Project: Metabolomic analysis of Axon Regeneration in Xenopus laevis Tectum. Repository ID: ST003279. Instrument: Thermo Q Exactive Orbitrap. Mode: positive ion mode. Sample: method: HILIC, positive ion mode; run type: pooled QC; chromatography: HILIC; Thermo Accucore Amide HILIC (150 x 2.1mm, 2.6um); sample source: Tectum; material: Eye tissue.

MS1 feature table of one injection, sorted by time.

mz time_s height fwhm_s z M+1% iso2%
790.571 198 1.9e5 12 1 46 -
764.520 198 1.9e5 17 1 45 -
89.729 198 1.8e5 7 - - -
533.338 198 1.8e5 16 2 49 -
836.519 198 1.6e5 9 1 48 23
301.328 198 1.6e5 19 - - -
754.535 198 1.5e5 15 1 53 -
86.951 198 1.5e5 14 - - -
91.862 198 1.5e5 7 - - -
84.284 198 1.4e5 14 - - -
86.727 198 1.3e5 14 - - -
774.540 198 1.3e5 8 1 70 -
830.566 198 1.3e5 10 1 51 -
89.617 198 1.3e5 14 - - -
768.552 198 1.2e5 12 1 57 -
214.181 198 1.2e5 19 - - -
511.325 198 1.2e5 7 2 74 -
467.299 198 1.2e5 8 - - -
852.550 198 1.2e5 18 1 70 -
766.572 198 1.2e5 10 - - -
744.552 198 1.1e5 14 - - -
750.541 198 1.1e5 12 1 58 -
520.331 198 1.0e5 16 - - -
284.323 198 1.0e5 19 - - -
790.535 198 1.0e5 14 1 47 -
81.504 198 9.8e4 14 - - -
420.330 198 9.8e4 43 - - -
229.133 198 9.2e4 15 - - -
766.536 198 9.2e4 17 1 63 -
84.619 198 8.8e4 14 - - -
489.312 198 8.5e4 9 2 54 -
748.525 198 8.3e4 12 1 39 -
728.556 198 8.0e4 9 - - -
764.556 198 7.8e4 14 1 72 -
89.841 198 7.7e4 13 - - -
209.164 198 7.7e4 17 - - -
77.071 198 7.3e4 36 - - -
599.388 198 7.2e4 13 - - -
776.556 198 6.9e4 10 - - -
325.153 198 6.6e4 19 - - -
445.286 198 6.6e4 8 - - -
81.617 198 6.5e4 14 - - -
92.508 198 6.4e4 10 - - -
720.577 198 6.3e4 12 - - -
916.565 198 6.3e4 7 - - -
772.582 198 6.2e4 17 - - -
81.617 198 6.2e4 5 - - -
86.838 198 6.2e4 12 - - -
728.520 198 6.0e4 13 - - -
828.549 198 5.9e4 15 - - -
960.591 198 5.9e4 17 - - -
790.619 198 5.8e4 5 - - -
87.062 198 5.8e4 13 - - -
89.841 198 5.6e4 12 - - -
738.504 198 5.5e4 10 - - -
84.731 198 5.5e4 12 - - -
802.535 198 5.4e4 6 - - -
740.520 198 5.3e4 12 - - -
371.325 198 5.0e4 14 - - -
86.950 198 5.0e4 13 - - -
89.728 198 4.9e4 15 - - -
177.088 198 4.8e4 14 - - -
340.392 198 4.7e4 8 - - -
89.394 198 4.7e4 7 - - -
577.412 198 4.5e4 11 - - -
87.399 198 4.5e4 12 - - -
432.236 198 4.2e4 9 - - -
275.138 198 4.1e4 10 - - -
86.726 198 3.8e4 6 - - -
784.487 198 3.5e4 15 - - -
621.437 198 3.4e4 8 - - -
652.409 198 3.4e4 10 - - -
205.079 199 3.1e5 44 - - -
106.086 199 2.9e5 23 - - -
122.081 199 2.7e5 23 - - -
763.591 199 2.5e5 15 1 17 -
272.257 199 1.4e5 19 - - -
462.348 199 9.3e4 9 - - -
83.067 199 5.7e4 32 - - -
690.540 199 5.4e4 14 - - -
770.603 199 5.0e4 12 - - -
83.081 199 4.7e4 6 - - -
700.525 199 4.3e4 7 - - -
350.325 199 4.2e4 43 - - -
277.077 199 4.1e4 29 - - -
103.131 199 4.1e4 10 - - -
179.148 199 4.0e4 12 - - -
83.051 199 3.7e4 11 - - -
752.518 199 3.5e4 14 - - -
760.611 200 5.7e4 12 - - -
742.572 200 5.6e4 13 1 68 -
578.903 200 4.9e4 9 - - -
274.273 200 3.9e4 18 - - -
680.478 200 3.9e4 9 - - -
141.113 200 3.2e4 9 - - -
464.312 203 1.7e5 20 - - -
271.273 204 3.6e5 19 - - -
719.575 204 2.8e5 15 - - -
789.618 204 2.1e5 15 - - -
530.286 204 8.0e4 15 - - -
